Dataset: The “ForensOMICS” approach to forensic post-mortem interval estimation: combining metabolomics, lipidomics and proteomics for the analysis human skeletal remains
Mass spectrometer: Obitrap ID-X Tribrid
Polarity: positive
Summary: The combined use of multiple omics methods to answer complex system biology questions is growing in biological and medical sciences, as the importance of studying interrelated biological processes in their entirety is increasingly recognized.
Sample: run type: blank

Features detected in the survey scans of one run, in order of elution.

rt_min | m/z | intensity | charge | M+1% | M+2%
7.82 | 448.840 | 2.1e5 | - | - | -
7.82 | 612.468 | 1.9e5 | - | - | -
7.83 | 487.361 | 3.8e5 | - | - | -
7.83 | 473.345 | 2.3e5 | - | - | -
7.83 | 718.025 | 2.0e5 | - | - | -
7.83 | 681.141 | 1.8e5 | - | - | -
7.83 | 990.179 | 1.7e5 | - | - | -
7.84 | 461.364 | 1.8e5 | - | - | -
7.85 | 583.075 | 5.4e5 | - | - | -
7.85 | 945.651 | 4.0e5 | - | - | -
7.85 | 509.699 | 3.3e5 | - | - | -
7.85 | 572.934 | 3.3e5 | - | - | -
7.85 | 1053.768 | 3.0e5 | - | - | -
7.85 | 804.567 | 3.0e5 | - | - | -
7.85 | 504.368 | 3.0e5 | - | - | -
7.85 | 607.458 | 2.8e5 | - | - | -
7.85 | 407.338 | 2.7e5 | - | - | -
7.85 | 967.664 | 2.5e5 | - | - | -
7.85 | 710.157 | 2.1e5 | - | - | -
7.86 | 531.387 | 4.0e5 | - | - | -
7.86 | 709.587 | 2.6e5 | - | - | -
7.86 | 849.507 | 2.3e5 | - | - | -
7.86 | 619.439 | 2.8e5 | - | - | -
7.86 | 504.702 | 2.0e5 | - | - | -
7.86 | 752.518 | 2.0e5 | - | - | -
7.87 | 750.522 | 5.4e5 | 1 | 54 | -
7.87 | 777.575 | 3.1e5 | - | - | -
7.87 | 485.356 | 2.2e5 | - | - | -
7.87 | 909.621 | 2.1e5 | - | - | -
7.88 | 575.413 | 3.5e5 | - | - | -
7.88 | 688.445 | 2.9e5 | - | - | -
7.88 | 517.371 | 2.5e5 | - | - | -
7.88 | 743.394 | 2.1e5 | - | - | -
7.88 | 608.390 | 1.9e5 | - | - | -
7.88 | 663.238 | 1.8e5 | - | - | -
7.88 | 613.096 | 2.0e5 | - | - | -
7.88 | 578.747 | 2.3e5 | - | - | -
7.88 | 514.392 | 1.9e5 | - | - | -
7.89 | 642.113 | 2.9e5 | - | - | -
7.89 | 771.552 | 1.8e5 | - | - | -
